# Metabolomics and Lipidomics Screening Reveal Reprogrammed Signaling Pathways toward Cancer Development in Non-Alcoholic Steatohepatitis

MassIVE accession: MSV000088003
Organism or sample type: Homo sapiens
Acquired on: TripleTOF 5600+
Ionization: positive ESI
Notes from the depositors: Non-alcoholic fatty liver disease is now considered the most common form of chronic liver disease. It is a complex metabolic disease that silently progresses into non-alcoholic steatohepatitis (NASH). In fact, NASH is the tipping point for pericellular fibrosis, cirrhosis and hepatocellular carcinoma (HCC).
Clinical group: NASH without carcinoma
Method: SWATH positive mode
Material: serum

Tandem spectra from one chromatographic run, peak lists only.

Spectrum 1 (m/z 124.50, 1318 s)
msms = [(51.021,0.12),(53.038,0.08),(58.065,0.28),(59.048,1.00),(59.073,0.09),(60.046,0.10),(65.037,0.48),(72.080,0.12),(73.063,0.26),(77.037,0.32),(78.036,0.09),(79.053,0.12),(80.048,0.10),(91.052,0.34),(92.050,0.13),(93.059,0.13),(103.052,0.07),(105.067,0.11),(106.062,0.26),(107.071,0.13),(108.080,0.25),(109.008,0.17),(114.089,0.08),(118.085,0.62),(120.081,0.09),(121.028,0.29),(121.094,0.16),(122.095,0.30)]

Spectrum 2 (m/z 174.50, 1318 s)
msms = [(55.055,0.12),(57.070,0.10),(67.055,0.07),(77.038,0.09),(79.054,0.10),(81.070,0.09),(89.062,0.08),(91.054,0.11),(92.054,0.08),(93.062,0.16),(102.091,0.14),(105.072,0.12),(107.085,0.15),(117.066,0.09),(119.087,0.08),(120.080,0.08),(121.029,0.09),(135.112,0.17),(149.024,0.36),(151.112,0.08),(152.144,0.10),(157.082,0.07),(158.097,0.10),(158.154,1.00),(159.157,0.08),(163.143,0.09),(170.098,0.16),(172.103,0.16)]

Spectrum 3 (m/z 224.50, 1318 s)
msms = [(55.055,0.21),(67.055,0.38),(69.070,0.19),(79.055,0.31),(81.071,0.37),(91.055,0.32),(93.070,0.46),(95.087,0.35),(105.070,0.20),(107.086,0.30),(109.103,0.19),(119.085,0.26),(121.102,0.38),(131.084,0.20),(133.100,0.25),(135.081,0.29),(135.115,0.23),(149.024,0.64),(149.097,0.24),(163.148,0.45),(187.151,0.18),(189.165,0.29),(205.159,1.00),(206.164,0.23),(207.175,0.49),(217.109,0.21),(219.173,0.20),(220.181,0.27)]

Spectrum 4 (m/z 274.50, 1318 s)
msms = [(55.053,0.04),(57.069,0.06),(67.053,0.10),(69.069,0.06),(79.053,0.04),(81.069,0.12),(83.084,0.07),(93.069,0.04),(95.084,0.11),(97.100,0.04),(107.084,0.04),(109.100,0.05),(119.084,0.04),(121.027,0.05),(121.100,0.04),(123.116,0.04),(133.099,0.05),(135.115,0.05),(137.131,0.04),(147.115,0.04),(149.022,1.00),(150.026,0.08),(205.083,0.06),(245.223,0.07),(251.201,0.06),(256.297,0.05),(263.236,0.11),(270.280,0.15)]

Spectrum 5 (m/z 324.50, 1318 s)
msms = [(57.071,0.14),(69.070,0.07),(71.086,0.11),(81.070,0.07),(83.085,0.06),(85.102,0.07),(95.086,0.12),(97.101,0.05),(109.102,0.07),(121.101,0.04),(123.115,0.08),(133.101,0.04),(135.116,0.04),(185.115,0.07),(221.225,0.04),(239.237,0.37),(240.239,0.11),(241.179,0.06),(257.247,0.09),(263.236,0.04),(279.231,0.06),(281.247,0.08),(304.300,0.04),(305.245,0.04),(312.361,0.22),(313.274,1.00),(314.277,0.32),(315.268,0.10)]

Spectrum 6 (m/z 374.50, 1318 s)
msms = [(81.070,0.10),(83.086,0.10),(95.086,0.10),(133.101,0.12),(147.118,0.11),(149.023,0.41),(195.128,0.10),(277.147,0.17),(319.192,0.10),(319.273,0.11),(327.271,0.10),(333.286,0.09),(340.357,0.11),(343.262,0.14),(346.216,0.10),(347.294,0.13),(353.267,1.00),(354.271,0.27),(357.163,0.17),(357.272,0.30),(359.292,0.13),(361.306,0.11),(363.316,0.23),(364.319,0.14),(365.293,0.15),(368.320,0.11),(368.395,0.09),(369.238,0.27)]

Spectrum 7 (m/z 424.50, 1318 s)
msms = [(149.023,0.32),(163.149,0.36),(171.138,0.34),(181.160,0.34),(189.164,0.47),(199.169,0.58),(207.175,0.49),(217.180,0.24),(225.184,0.39),(227.198,0.27),(377.340,0.38),(385.309,0.34),(387.324,0.88),(388.327,0.27),(389.335,0.48),(391.333,0.35),(401.337,0.48),(403.339,0.72),(405.343,1.00),(406.336,0.34),(407.321,0.45),(409.309,0.26),(411.323,0.46),(413.344,0.48),(415.352,0.54),(417.347,0.83),(419.339,0.43),(421.337,0.68)]

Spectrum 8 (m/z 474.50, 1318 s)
msms = [(223.170,0.65),(279.235,0.44),(377.342,0.88),(389.343,0.49),(395.352,0.90),(401.343,0.44),(403.359,0.35),(405.361,0.42),(413.343,0.51),(415.358,0.62),(417.373,0.98),(419.356,0.54),(429.341,0.39),(431.357,1.00),(433.368,0.62),(435.383,0.40),(441.364,0.46),(443.383,0.35),(447.351,0.60),(449.364,0.85),(455.371,0.49),(457.369,0.44),(459.382,0.40),(461.375,0.37),(463.349,0.83),(464.361,0.42),(465.364,0.59),(467.378,0.69)]

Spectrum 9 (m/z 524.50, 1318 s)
msms = [(279.234,0.25),(281.249,0.40),(339.253,0.29),(465.377,0.21),(467.389,0.25),(475.387,0.32),(477.394,0.21),(483.385,0.31),(485.400,0.36),(491.379,0.22),(493.391,0.28),(501.394,0.96),(502.399,0.37),(503.407,0.94),(504.413,0.42),(505.332,0.74),(506.335,0.31),(507.350,0.49),(508.354,0.23),(509.376,0.30),(513.356,0.26),(515.373,0.41),(517.387,0.50),(518.390,0.22),(519.402,0.78),(520.407,0.32),(521.420,1.00),(522.424,0.50)]

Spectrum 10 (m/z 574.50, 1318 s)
msms = [(279.233,0.18),(501.395,0.10),(503.415,0.10),(519.406,0.17),(521.420,0.30),(522.425,0.14),(535.401,0.12),(537.421,0.14),(539.434,0.17),(547.436,0.12),(550.629,0.14),(551.373,0.75),(552.376,0.34),(553.386,0.44),(554.390,0.18),(555.359,0.27),(556.360,0.12),(557.366,0.52),(557.453,0.10),(558.369,0.23),(559.391,0.84),(560.395,0.32),(561.413,1.00),(562.420,0.41),(563.422,0.28),(564.429,0.13),(565.442,0.15),(571.345,0.12)]

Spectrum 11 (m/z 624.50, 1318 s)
msms = [(279.231,0.60),(281.246,0.39),(355.070,0.41),(573.447,0.41),(575.464,0.44),(591.463,0.50),(601.390,0.72),(603.406,0.86),(604.417,0.45),(605.421,1.00),(606.420,0.49),(607.446,0.68),(608.443,0.36),(609.458,0.70),(610.183,0.53),(610.451,0.38),(611.437,0.57),(613.441,0.56),(615.347,0.40),(615.446,0.52),(616.452,0.35),(617.462,0.56),(618.432,0.46),(619.406,0.40),(619.472,0.50),(620.445,0.47),(621.410,0.70),(622.413,0.41)]

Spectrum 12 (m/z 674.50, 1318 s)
msms = [(184.073,0.10),(353.263,0.08),(429.090,0.06),(650.439,0.27),(651.458,1.00),(652.461,0.44),(653.332,0.07),(653.466,0.33),(654.467,0.14),(655.416,0.16),(657.445,0.12),(658.450,0.07),(659.391,0.21),(660.438,0.10),(661.418,0.27),(661.512,0.06),(662.427,0.14),(663.438,0.40),(664.448,0.22),(665.434,0.19),(666.445,0.06),(667.451,0.14),(669.401,0.09),(669.506,0.06),(670.414,0.06),(670.516,0.06),(671.413,0.15),(672.523,0.20)]

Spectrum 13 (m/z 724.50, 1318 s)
msms = [(184.073,1.00),(185.075,0.12),(307.261,0.10),(701.424,0.22),(703.452,0.13),(703.560,0.08),(704.466,0.11),(705.457,0.13),(705.522,0.07),(706.512,0.23),(707.490,0.38),(708.505,0.18),(709.513,0.14),(710.462,0.09),(711.423,0.24),(713.448,0.07),(713.509,0.10),(714.419,0.11),(715.445,0.23),(716.550,0.46),(717.472,0.14),(717.530,0.20),(718.546,0.14),(719.541,0.15),(720.461,0.08),(720.547,0.14),(721.515,0.24),(722.482,0.11)]

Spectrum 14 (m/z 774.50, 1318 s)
msms = [(162.956,0.03),(184.072,0.32),(185.076,0.08),(721.472,0.03),(737.451,0.14),(738.456,0.06),(739.457,0.06),(740.462,0.02),(754.524,0.02),(755.448,0.02),(756.551,0.05),(757.542,0.04),(758.567,1.00),(759.572,0.70),(760.577,0.50),(761.586,0.19),(762.593,0.05),(764.549,0.02),(765.536,0.03),(766.568,0.07),(767.566,0.05),(768.582,0.06),(769.571,0.05),(770.520,0.07),(771.534,0.04),(772.566,0.05)]

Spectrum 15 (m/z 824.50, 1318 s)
msms = [(184.072,0.62),(185.074,0.09),(761.451,0.18),(762.449,0.10),(763.461,0.10),(800.541,0.13),(801.523,0.08),(803.486,0.22),(804.542,0.46),(805.534,0.28),(806.564,1.00),(807.569,0.57),(808.580,0.93),(809.582,0.54),(810.595,0.84),(811.602,0.50),(812.582,0.25),(813.537,0.07),(813.609,0.09),(814.548,0.14),(815.550,0.09),(816.581,0.11),(817.570,0.09),(818.562,0.12),(819.559,0.07),(820.522,0.91),(821.527,0.55),(822.537,0.71)]

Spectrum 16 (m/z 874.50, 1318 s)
msms = [(307.265,0.22),(603.531,0.44),(604.533,0.19),(796.522,0.41),(797.532,0.20),(850.544,0.54),(851.553,0.88),(852.542,0.36),(853.552,0.54),(854.485,0.26),(854.553,0.37),(855.532,0.26),(856.500,0.18),(856.576,0.35),(857.561,0.54),(858.505,0.16),(858.567,0.33),(859.549,0.34),(863.560,0.21),(866.580,1.00),(867.565,0.60),(868.528,0.16),(868.607,0.21),(869.531,0.21),(870.458,0.16),(870.587,0.88),(871.575,0.82),(872.550,0.78)]

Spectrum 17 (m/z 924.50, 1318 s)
msms = [(487.343,0.10),(627.543,0.14),(797.516,0.09),(893.600,0.15),(901.522,0.48),(902.519,0.33),(903.530,0.21),(904.508,0.17),(905.564,0.21),(907.725,0.11),(909.579,0.20),(910.596,0.63),(911.619,0.29),(912.618,0.10),(913.550,0.17),(914.472,0.11),(914.560,0.10),(914.642,1.00),(915.636,0.63),(916.657,0.26),(917.625,0.12),(919.575,0.10),(920.597,0.12),(920.825,0.11),(921.528,0.10),(922.004,0.09),(922.472,0.16),(922.647,0.09)]

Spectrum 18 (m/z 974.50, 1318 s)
msms = [(307.269,0.10),(507.290,0.14),(509.362,0.09),(523.259,0.08),(531.356,0.08),(545.247,0.08),(559.395,0.08),(822.565,0.08),(951.589,0.08),(954.636,0.36),(955.640,0.26),(957.623,0.18),(958.658,1.00),(959.565,0.09),(959.670,0.56),(960.678,0.25),(961.650,0.11),(962.593,0.09),(963.506,0.09),(963.610,0.11),(964.649,0.13),(965.541,0.19),(966.480,0.12),(967.672,0.10),(968.688,0.10),(969.688,0.12),(970.687,0.11),(971.629,0.11)]

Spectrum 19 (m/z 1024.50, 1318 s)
msms = [(535.394,0.22),(541.396,0.28),(544.300,0.24),(561.401,0.40),(563.211,0.28),(573.356,0.43),(579.340,0.23),(581.361,0.24),(595.322,0.29),(599.371,0.24),(796.521,0.22),(1001.596,0.38),(1002.689,1.00),(1003.705,0.75),(1004.698,0.24),(1007.672,0.35),(1008.655,0.34),(1009.635,0.56),(1010.562,0.29),(1011.644,0.30),(1013.425,0.23),(1015.583,0.21),(1018.590,0.30),(1019.592,0.40),(1020.604,0.44),(1021.632,0.31),(1022.599,0.28),(1022.751,0.45)]

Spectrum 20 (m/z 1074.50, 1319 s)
msms = [(535.392,0.31),(551.366,0.44),(553.383,0.35),(561.412,0.50),(569.293,0.30),(575.372,0.32),(577.388,0.61),(595.320,0.37),(597.428,0.37),(613.339,0.35),(616.335,0.35),(1050.823,0.40),(1051.651,0.31),(1051.783,0.31),(1053.622,0.48),(1055.550,0.31),(1060.704,0.34),(1061.786,0.31),(1063.631,0.73),(1064.607,0.43),(1065.642,0.30),(1065.700,0.37),(1066.566,0.33),(1066.750,0.37),(1067.635,1.00),(1067.885,0.40),(1068.639,0.57),(1070.652,0.36)]

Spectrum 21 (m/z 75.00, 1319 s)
msms = [(50.015,0.04),(51.022,0.03),(53.001,0.14),(53.037,0.09),(54.001,0.02),(55.053,0.04),(58.030,0.04),(58.064,0.03),(58.874,0.04),(59.049,1.00),(60.047,0.17),(60.079,0.03),(61.029,0.12),(65.038,0.07),(69.044,0.08),(70.066,0.05),(72.080,0.04)]

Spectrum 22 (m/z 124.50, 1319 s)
msms = [(55.055,0.14),(58.065,0.28),(59.050,1.00),(59.072,0.11),(61.029,0.08),(61.065,0.13),(65.039,0.43),(67.052,0.11),(70.067,0.11),(72.081,0.20),(73.066,0.21),(77.040,0.23),(79.055,0.22),(80.052,0.08),(91.055,0.27),(93.059,0.27),(100.078,0.09),(103.052,0.12),(106.068,0.20),(107.074,0.19),(108.080,0.33),(109.011,0.13),(114.093,0.09),(117.065,0.08),(118.087,0.53),(121.028,0.16),(121.092,0.10),(122.097,0.32)]

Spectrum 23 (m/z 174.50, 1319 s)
msms = [(55.055,0.10),(57.070,0.15),(59.050,0.07),(65.039,0.07),(67.054,0.07),(69.071,0.07),(73.065,0.10),(79.054,0.11),(81.072,0.07),(91.054,0.15),(93.070,0.15),(102.093,0.13),(107.085,0.12),(115.054,0.08),(121.030,0.09),(121.099,0.08),(135.110,0.14),(149.024,0.29),(149.101,0.12),(150.031,0.09),(152.143,0.11),(157.084,0.09),(158.101,0.10),(158.154,1.00),(159.156,0.11),(163.042,0.10),(163.148,0.12),(170.093,0.11)]

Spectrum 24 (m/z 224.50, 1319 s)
msms = [(55.053,0.21),(67.054,0.26),(79.055,0.20),(81.070,0.33),(91.052,0.21),(93.069,0.41),(95.085,0.32),(107.084,0.27),(109.100,0.23),(119.085,0.25),(121.101,0.26),(133.099,0.20),(135.116,0.21),(145.101,0.19),(149.023,0.92),(149.096,0.22),(159.065,0.23),(161.132,0.18),(163.148,0.55),(177.056,0.16),(189.164,0.26),(205.156,1.00),(206.162,0.18),(207.172,0.38),(217.104,0.23),(219.177,0.21),(220.181,0.29),(221.186,0.16)]

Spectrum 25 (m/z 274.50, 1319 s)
msms = [(55.054,0.06),(57.070,0.07),(67.055,0.10),(69.070,0.06),(71.086,0.05),(81.070,0.13),(83.086,0.04),(93.070,0.04),(95.086,0.12),(97.102,0.06),(107.085,0.05),(109.102,0.06),(119.086,0.06),(121.102,0.07),(123.117,0.06),(133.101,0.07),(135.117,0.06),(147.118,0.06),(149.024,1.00),(149.134,0.04),(150.028,0.11),(161.133,0.05),(205.086,0.07),(245.227,0.11),(256.302,0.06),(263.237,0.12),(270.280,0.25),(271.281,0.06)]

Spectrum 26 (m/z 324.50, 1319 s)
msms = [(57.070,0.10),(67.054,0.04),(69.070,0.04),(71.086,0.07),(81.070,0.06),(83.086,0.04),(85.101,0.04),(95.086,0.08),(109.101,0.07),(121.102,0.04),(123.117,0.06),(133.100,0.04),(139.113,0.05),(185.117,0.09),(221.226,0.04),(239.238,0.32),(240.241,0.09),(241.184,0.06),(245.228,0.04),(257.247,0.09),(279.234,0.07),(281.249,0.09),(293.212,0.04),(312.363,0.20),(313.275,1.00),(313.372,0.05),(314.279,0.30),(315.264,0.09)]

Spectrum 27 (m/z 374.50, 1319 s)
msms = [(81.070,0.22),(95.086,0.16),(109.101,0.18),(123.118,0.16),(133.098,0.25),(135.117,0.18),(149.024,0.79),(167.035,0.15),(277.144,0.26),(319.193,0.15),(319.282,0.19),(333.286,0.19),(340.359,0.23),(343.266,0.23),(345.280,0.22),(346.214,0.20),(347.296,0.26),(353.268,1.00),(354.273,0.38),(355.273,0.18),(357.161,0.25),(357.265,0.40),(359.305,0.16),(361.272,0.24),(363.310,0.38),(364.327,0.15),(365.300,0.18),(369.244,0.44)]

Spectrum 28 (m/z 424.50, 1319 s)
msms = [(149.024,0.24),(189.164,0.28),(199.170,0.36),(207.176,0.29),(217.180,0.22),(225.185,0.26),(319.264,0.21),(375.328,0.28),(377.342,0.40),(385.314,0.33),(387.326,0.85),(388.329,0.28),(389.340,0.46),(391.327,0.39),(401.345,0.51),(403.353,0.64),(404.354,0.21),(405.341,1.00),(406.344,0.38),(407.330,0.31),(411.328,0.50),(413.340,0.50),(414.346,0.22),(415.352,0.47),(417.359,0.75),(418.356,0.26),(419.351,0.39),(421.331,0.41)]

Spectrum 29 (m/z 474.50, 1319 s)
msms = [(223.169,0.77),(279.231,0.41),(377.341,0.80),(389.342,0.54),(395.351,0.81),(401.342,0.37),(405.364,0.38),(413.342,0.53),(415.357,0.53),(417.370,0.98),(419.354,0.48),(429.341,0.40),(431.354,1.00),(432.356,0.40),(433.367,0.63),(435.378,0.37),(441.363,0.44),(443.388,0.35),(447.348,0.72),(449.362,0.80),(455.370,0.44),(457.367,0.46),(459.379,0.45),(461.376,0.40),(463.345,0.71),(464.365,0.36),(465.361,0.63),(467.372,0.69)]

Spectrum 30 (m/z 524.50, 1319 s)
msms = [(263.237,0.20),(279.233,0.25),(281.248,0.37),(339.251,0.30),(391.356,0.24),(457.370,0.21),(465.373,0.21),(467.389,0.25),(475.384,0.34),(483.383,0.27),(485.398,0.30),(493.390,0.29),(501.393,0.89),(502.397,0.35),(503.407,0.94),(504.412,0.39),(505.329,0.65),(506.334,0.28),(507.348,0.51),(509.369,0.29),(513.357,0.23),(515.371,0.42),(517.386,0.51),(518.393,0.20),(519.401,0.75),(520.406,0.30),(521.418,1.00),(522.423,0.49)]

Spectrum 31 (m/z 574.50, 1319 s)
msms = [(279.233,0.23),(295.229,0.10),(501.396,0.11),(503.409,0.11),(519.405,0.20),(521.419,0.34),(522.423,0.12),(535.401,0.09),(537.417,0.15),(539.433,0.17),(541.439,0.10),(543.402,0.11),(547.434,0.11),(551.370,0.79),(552.375,0.39),(553.384,0.56),(554.389,0.20),(555.360,0.27),(557.362,0.54),(558.373,0.21),(559.390,0.85),(560.395,0.33),(561.410,1.00),(562.415,0.36),(563.427,0.26),(564.434,0.10),(565.438,0.17),(571.339,0.12)]

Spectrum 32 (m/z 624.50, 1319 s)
msms = [(279.233,0.50),(281.247,0.34),(355.072,0.38),(573.455,0.39),(575.467,0.38),(589.449,0.34),(591.464,0.49),(593.471,0.34),(601.391,0.61),(603.405,0.85),(604.417,0.40),(605.427,1.00),(606.428,0.55),(607.446,0.73),(608.458,0.35),(609.461,0.66),(610.185,0.51),(611.185,0.35),(611.453,0.49),(613.442,0.53),(615.342,0.38),(615.453,0.54),(616.449,0.34),(617.464,0.54),(619.400,0.40),(619.475,0.53),(620.467,0.36),(621.418,0.72)]

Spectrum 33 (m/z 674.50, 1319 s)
msms = [(184.073,0.08),(307.265,0.06),(353.268,0.06),(429.088,0.06),(459.285,0.06),(607.401,0.08),(650.442,0.25),(651.461,1.00),(652.465,0.48),(653.464,0.30),(654.475,0.10),(655.438,0.09),(657.440,0.15),(658.466,0.08),(659.390,0.21),(660.426,0.09),(661.408,0.23),(662.420,0.12),(663.445,0.42),(664.446,0.26),(665.443,0.24),(666.446,0.12),(667.410,0.17),(669.405,0.15),(670.403,0.06),(670.523,0.08),(671.425,0.17),(672.518,0.21)]

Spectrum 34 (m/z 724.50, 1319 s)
msms = [(184.073,1.00),(307.263,0.11),(700.538,0.09),(701.422,0.20),(702.420,0.10),(703.447,0.20),(703.549,0.09),(704.453,0.10),(705.465,0.18),(706.522,0.34),(707.500,0.30),(708.496,0.20),(709.391,0.09),(709.493,0.11),(711.430,0.29),(712.420,0.09),(713.424,0.11),(715.439,0.30),(716.453,0.12),(716.552,0.33),(717.463,0.20),(717.553,0.15),(718.551,0.14),(719.499,0.19),(719.565,0.09),(720.576,0.10),(721.505,0.13),(722.475,0.14)]

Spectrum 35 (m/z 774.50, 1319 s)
msms = [(184.072,0.33),(185.076,0.07),(737.450,0.08),(738.451,0.03),(739.458,0.02),(756.557,0.04),(757.559,0.03),(758.568,1.00),(759.570,0.66),(760.579,0.46),(761.586,0.20),(762.589,0.06),(766.572,0.07),(767.575,0.03),(768.582,0.05),(769.585,0.04),(770.536,0.05),(771.527,0.03),(772.567,0.04)]

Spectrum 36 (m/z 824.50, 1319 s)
msms = [(184.073,0.60),(185.076,0.06),(307.263,0.06),(758.554,0.06),(761.445,0.08),(763.463,0.05),(800.532,0.13),(801.573,0.12),(803.492,0.17),(804.549,0.35),(805.540,0.19),(806.566,1.00),(807.571,0.57),(808.582,0.92),(809.588,0.53),(810.599,0.86),(811.501,0.06),(811.606,0.54),(812.598,0.19),(813.515,0.05),(814.542,0.09),(815.536,0.05),(816.576,0.06),(817.570,0.09),(818.583,0.12),(820.527,0.66),(821.530,0.41),(822.545,0.59)]

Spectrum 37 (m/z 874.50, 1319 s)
msms = [(307.264,0.19),(603.526,0.37),(604.538,0.17),(796.517,0.19),(797.517,0.16),(850.562,0.33),(851.548,1.00),(852.552,0.52),(853.549,0.39),(854.517,0.23),(854.598,0.14),(855.546,0.25),(856.549,0.41),(857.568,0.32),(858.557,0.24),(859.538,0.34),(860.600,0.15),(861.554,0.23),(862.555,0.18),(864.599,0.15),(865.545,0.22),(866.581,0.66),(867.580,0.47),(868.585,0.22),(869.543,0.19),(870.614,0.75),(871.601,0.37),(872.558,0.61)]

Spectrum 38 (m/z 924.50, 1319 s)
msms = [(307.263,0.15),(465.347,0.07),(628.542,0.07),(796.528,0.12),(797.530,0.07),(898.663,0.07),(901.519,0.35),(902.531,0.20),(903.541,0.16),(904.594,0.15),(905.510,0.09),(905.635,0.10),(908.609,0.07),(909.549,0.11),(910.620,0.41),(911.620,0.25),(913.450,0.10),(913.576,0.12),(914.635,1.00),(915.641,0.71),(916.633,0.27),(917.642,0.15),(918.606,0.09),(919.567,0.11),(919.709,0.07),(921.518,0.12),(922.019,0.15),(922.506,0.10)]

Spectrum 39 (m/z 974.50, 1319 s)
msms = [(307.261,0.14),(489.352,0.16),(503.315,0.16),(505.327,0.20),(507.293,0.19),(508.328,0.14),(517.384,0.24),(523.255,0.24),(525.284,0.16),(529.322,0.20),(533.379,0.24),(537.418,0.14),(545.240,0.13),(549.332,0.12),(561.405,0.14),(951.476,0.24),(954.630,0.38),(955.625,0.36),(956.606,0.17),(957.579,0.17),(957.632,0.12),(958.665,1.00),(959.660,0.99),(960.645,0.18),(962.621,0.13),(965.669,0.16),(966.610,0.14),(972.625,0.13)]

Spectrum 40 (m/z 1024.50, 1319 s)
msms = [(519.393,0.39),(529.330,0.41),(552.385,0.60),(559.376,0.49),(561.219,0.39),(561.409,0.56),(571.335,0.43),(573.361,0.38),(577.385,0.54),(579.391,0.45),(583.256,0.39),(589.333,0.39),(599.369,0.58),(1000.638,0.42),(1001.653,0.49),(1002.701,1.00),(1003.691,0.87),(1004.661,0.48),(1005.719,0.60),(1006.689,0.66),(1007.653,0.40),(1009.590,0.55),(1010.727,0.49),(1012.612,0.61),(1013.629,0.75),(1017.663,0.40),(1019.598,0.96),(1021.622,0.54)]

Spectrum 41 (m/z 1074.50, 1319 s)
msms = [(535.392,0.28),(537.411,0.28),(551.365,0.35),(559.394,0.28),(561.402,0.41),(573.345,0.28),(575.377,0.38),(577.385,0.40),(587.304,0.28),(589.332,0.30),(597.342,0.32),(599.365,0.27),(615.346,0.47),(1053.694,0.31),(1054.728,0.47),(1055.711,0.29),(1058.651,0.39),(1061.669,0.56),(1063.536,0.45),(1063.647,0.29),(1064.684,0.34),(1065.687,0.62),(1067.629,1.00),(1068.644,0.90),(1069.630,0.47),(1069.720,0.54),(1071.621,0.40),(1072.634,0.30)]

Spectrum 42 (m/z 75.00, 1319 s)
msms = [(51.022,0.04),(53.001,0.11),(53.038,0.09),(53.995,0.02),(55.052,0.04),(56.048,0.04),(58.067,0.04),(59.048,1.00),(60.045,0.19),(60.079,0.02),(61.028,0.07),(65.037,0.07),(67.053,0.03),(68.053,0.02),(69.043,0.12),(70.063,0.05),(72.042,0.05)]

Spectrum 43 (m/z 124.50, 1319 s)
msms = [(53.040,0.13),(55.055,0.15),(58.066,0.35),(59.050,1.00),(60.050,0.11),(65.039,0.45),(67.053,0.14),(72.082,0.13),(73.066,0.32),(77.039,0.30),(79.054,0.19),(83.051,0.12),(91.056,0.21),(92.051,0.14),(93.058,0.38),(100.080,0.10),(103.055,0.13),(106.067,0.26),(107.072,0.23),(108.080,0.26),(109.011,0.21),(109.082,0.17),(114.091,0.17),(118.087,0.73),(120.084,0.12),(121.030,0.21),(121.091,0.17),(122.096,0.30)]

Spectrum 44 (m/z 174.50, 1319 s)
msms = [(57.070,0.08),(65.039,0.10),(73.064,0.12),(79.056,0.11),(81.070,0.08),(91.056,0.09),(95.085,0.07),(97.099,0.08),(102.090,0.11),(107.082,0.12),(117.060,0.11),(121.098,0.14),(130.066,0.09),(131.085,0.10),(133.101,0.09),(135.117,0.09),(149.022,0.30),(151.115,0.08),(157.084,0.10),(158.099,0.16),(158.154,1.00),(159.156,0.12),(163.039,0.11),(163.122,0.10),(164.110,0.08),(170.095,0.15),(171.096,0.09),(172.104,0.11)]

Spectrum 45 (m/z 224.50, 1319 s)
msms = [(67.053,0.32),(79.053,0.19),(81.069,0.28),(91.053,0.16),(93.068,0.35),(95.084,0.32),(105.067,0.15),(107.084,0.25),(119.083,0.20),(121.100,0.32),(131.085,0.18),(133.100,0.20),(135.116,0.20),(145.099,0.18),(149.023,0.74),(149.096,0.23),(159.063,0.21),(161.131,0.17),(163.112,0.15),(163.147,0.31),(177.126,0.17),(189.163,0.24),(205.158,1.00),(206.162,0.22),(207.170,0.32),(217.106,0.19),(219.174,0.20),(220.181,0.32)]

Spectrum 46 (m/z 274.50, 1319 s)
msms = [(55.054,0.05),(57.069,0.07),(67.054,0.09),(69.069,0.07),(71.085,0.05),(81.069,0.11),(83.085,0.06),(93.069,0.04),(95.084,0.13),(97.100,0.06),(107.085,0.04),(109.100,0.07),(121.028,0.04),(121.100,0.05),(123.116,0.05),(133.100,0.07),(135.116,0.06),(137.133,0.05),(147.116,0.05),(149.023,1.00),(150.025,0.09),(205.086,0.06),(245.225,0.09),(251.200,0.08),(256.299,0.05),(263.235,0.13),(270.278,0.28),(271.281,0.07)]

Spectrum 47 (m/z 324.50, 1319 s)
msms = [(57.069,0.10),(69.069,0.05),(71.085,0.09),(81.069,0.07),(95.084,0.09),(109.101,0.06),(121.100,0.07),(123.116,0.07),(139.112,0.06),(185.118,0.12),(239.238,0.32),(240.244,0.08),(241.181,0.09),(245.226,0.05),(249.186,0.05),(257.247,0.09),(263.236,0.05),(279.234,0.09),(281.247,0.11),(282.251,0.06),(291.235,0.05),(295.232,0.05),(305.248,0.07),(309.270,0.05),(312.364,0.26),(313.275,1.00),(314.281,0.30),(315.262,0.13)]

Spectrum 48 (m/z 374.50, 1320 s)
msms = [(95.085,0.25),(121.100,0.15),(123.117,0.15),(133.099,0.19),(135.119,0.18),(149.024,0.68),(167.034,0.14),(277.147,0.37),(319.202,0.15),(319.297,0.14),(340.361,0.16),(343.269,0.23),(345.281,0.15),(346.219,0.27),(347.301,0.20),(353.269,1.00),(354.271,0.39),(354.339,0.19),(355.075,0.23),(357.159,0.24),(357.285,0.20),(359.298,0.19),(361.285,0.25),(363.304,0.60),(365.309,0.26),(368.394,0.19),(369.245,0.30),(371.103,0.16)]

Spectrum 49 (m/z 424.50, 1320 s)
msms = [(133.098,0.27),(149.024,0.32),(171.139,0.34),(189.163,0.45),(199.168,0.46),(207.175,0.60),(217.177,0.27),(225.184,0.52),(227.198,0.28),(363.325,0.29),(375.325,0.39),(377.339,0.42),(385.309,0.35),(387.326,1.00),(389.341,0.40),(391.328,0.30),(401.342,0.60),(403.339,0.76),(404.351,0.29),(405.338,0.96),(406.341,0.43),(407.333,0.42),(411.326,0.57),(413.334,0.59),(415.349,0.50),(417.343,0.64),(419.346,0.42),(421.333,0.69)]

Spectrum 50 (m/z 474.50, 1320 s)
msms = [(223.170,0.75),(279.234,0.39),(377.343,0.79),(389.345,0.48),(395.353,0.78),(401.343,0.38),(403.358,0.37),(405.373,0.34),(413.342,0.54),(415.357,0.56),(417.371,0.85),(419.356,0.49),(429.342,0.40),(431.356,1.00),(432.358,0.33),(433.370,0.67),(435.377,0.40),(441.366,0.42),(447.350,0.69),(449.364,0.76),(455.371,0.38),(457.368,0.45),(459.382,0.40),(463.349,0.75),(464.367,0.41),(465.361,0.62),(467.375,0.62),(469.333,0.37)]

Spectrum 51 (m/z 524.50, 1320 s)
msms = [(263.237,0.26),(279.234,0.23),(281.249,0.52),(299.260,0.24),(339.253,0.30),(391.357,0.27),(457.379,0.20),(467.388,0.22),(475.383,0.35),(477.395,0.21),(483.383,0.24),(485.398,0.34),(493.389,0.32),(501.395,0.80),(502.398,0.32),(503.409,1.00),(504.415,0.43),(505.331,0.62),(506.332,0.27),(507.348,0.47),(509.378,0.28),(513.358,0.22),(515.374,0.40),(517.389,0.46),(519.402,0.61),(520.407,0.26),(521.420,0.93),(522.424,0.50)]
